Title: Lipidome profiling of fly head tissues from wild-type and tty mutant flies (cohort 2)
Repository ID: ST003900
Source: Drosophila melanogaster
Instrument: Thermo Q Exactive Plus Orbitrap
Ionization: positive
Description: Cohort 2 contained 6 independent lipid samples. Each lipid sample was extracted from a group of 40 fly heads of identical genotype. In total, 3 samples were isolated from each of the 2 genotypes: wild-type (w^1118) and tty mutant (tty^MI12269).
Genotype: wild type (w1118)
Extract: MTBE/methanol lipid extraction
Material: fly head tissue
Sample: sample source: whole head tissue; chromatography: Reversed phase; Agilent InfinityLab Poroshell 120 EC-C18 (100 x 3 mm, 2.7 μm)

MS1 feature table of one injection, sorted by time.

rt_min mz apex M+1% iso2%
22.50 333.070 1.9e5 - -
22.50 541.989 1.2e5 - -
22.50 623.992 1.2e5 - -
22.50 326.982 1.1e5 - -
22.50 443.055 2.3e5 - -
22.50 320.055 1.8e5 - -
22.51 383.047 6.1e5 15 -
22.51 482.976 3.3e5 15 -
22.51 796.956 2.9e5 - -
22.51 382.998 2.6e5 - -
22.51 530.470 1.7e5 - -
22.51 649.965 1.6e5 56 -
22.51 466.998 1.5e5 - -
22.51 514.967 1.4e5 - -
22.51 492.477 1.2e5 - -
22.52 303.041 7.5e5 11 -
22.52 736.948 7.5e5 - -
22.52 422.966 1.5e5 - -
22.52 698.976 1.4e5 - -
22.53 399.024 6.8e5 - -
22.53 540.987 3.3e5 - -
22.53 363.099 2.8e5 - -
22.53 557.967 2.8e5 - -
22.53 346.125 2.7e5 - -
22.53 521.980 1.2e5 56 -
22.53 324.993 1.1e5 - -
22.54 459.033 9.0e5 - -
22.54 302.045 4.7e5 - -
22.54 780.979 1.3e5 - -
22.54 401.009 1.3e5 - -
22.54 571.471 1.2e5 - -
22.56 489.469 1.5e5 63 -
22.56 374.993 1.4e5 - -
22.56 646.956 1.4e5 - -
22.56 487.931 1.2e5 - -
22.56 377.043 8.2e5 - -
22.56 415.956 5.6e5 - -
22.56 458.996 2.5e5 - -
22.56 340.971 2.1e5 - -
22.56 409.973 1.8e5 38 -
22.56 461.030 1.4e5 - -
22.56 640.964 1.3e5 - -
22.57 318.025 8.4e5 - -
22.57 319.018 4.0e5 - -
22.57 529.969 3.7e5 22 -
22.57 315.006 2.4e5 - -
22.57 340.963 2.0e5 - -
22.57 576.935 1.6e5 - -
22.57 658.938 1.6e5 - -
22.57 613.943 1.2e5 - -
22.57 568.463 1.1e5 - -
22.58 730.931 6.1e5 - -
22.58 460.035 1.9e5 - -
22.58 305.037 1.3e5 - -
22.59 417.961 4.5e5 16 -
22.59 321.014 4.1e5 - -
22.59 714.953 4.1e5 32 -
22.59 639.970 3.0e5 - -
22.59 616.952 2.4e5 46 -
22.59 812.934 2.4e5 - -
22.59 336.035 1.9e5 - -
22.59 303.048 1.4e5 - -
22.59 619.960 1.3e5 - -
22.59 687.957 1.1e5 - -
22.60 416.986 6.4e5 - -
22.60 474.974 5.6e5 16 -
22.60 488.967 4.2e5 - -
22.60 537.958 3.9e5 13 -
22.60 434.942 3.6e5 - -
22.60 500.949 2.9e5 - -
22.60 573.945 2.8e5 - -
22.60 321.052 2.8e5 - -
22.60 558.961 1.9e5 - -
22.60 349.048 1.3e5 - -
22.60 579.461 1.2e5 - -
22.61 361.065 5.4e5 - -
22.61 418.946 3.2e5 19 -
22.61 592.931 1.4e5 - -
22.62 458.963 7.5e5 - -
22.62 608.963 2.3e5 54 -
22.62 516.945 1.2e5 - -
22.62 567.962 2.8e5 - -
22.62 797.959 1.2e5 - -
22.63 695.946 1.3e5 44 -
22.63 526.960 1.1e5 - -
22.64 532.923 2.9e5 - -
22.64 538.459 1.6e5 - -
22.64 433.967 1.4e5 - -
22.65 342.960 5.8e5 12 -
22.65 301.008 5.6e5 13 -
22.65 737.951 1.5e5 - -
22.66 575.950 3.0e5 - -
22.66 320.978 1.2e5 - -
22.67 608.909 2.0e5 - -
22.67 556.977 1.3e5 - -
22.67 479.003 1.2e5 - -
22.67 319.025 1.2e5 - -
22.68 459.465 1.9e5 - -
22.68 498.952 1.7e5 - -
22.68 657.953 1.7e5 - -
22.68 416.949 1.3e5 - -
22.68 455.954 1.2e5 - -
22.69 334.996 6.0e5 - -
22.69 534.949 1.5e5 - -
22.69 377.006 1.3e5 - -
22.69 357.981 1.4e5 - -
22.69 416.957 1.2e5 - -
22.70 450.920 4.3e5 - -
22.71 426.967 3.1e5 - -
22.71 456.941 1.1e5 - -
22.73 500.466 1.5e5 - -
22.75 495.920 1.6e5 - -
22.75 497.458 1.5e5 - -
22.89 323.993 1.4e5 - -
22.97 380.950 1.3e5 - -
23.01 380.951 1.4e5 - -
23.01 456.936 1.3e5 - -
23.05 323.993 1.3e5 - -
23.12 380.951 1.2e5 - -
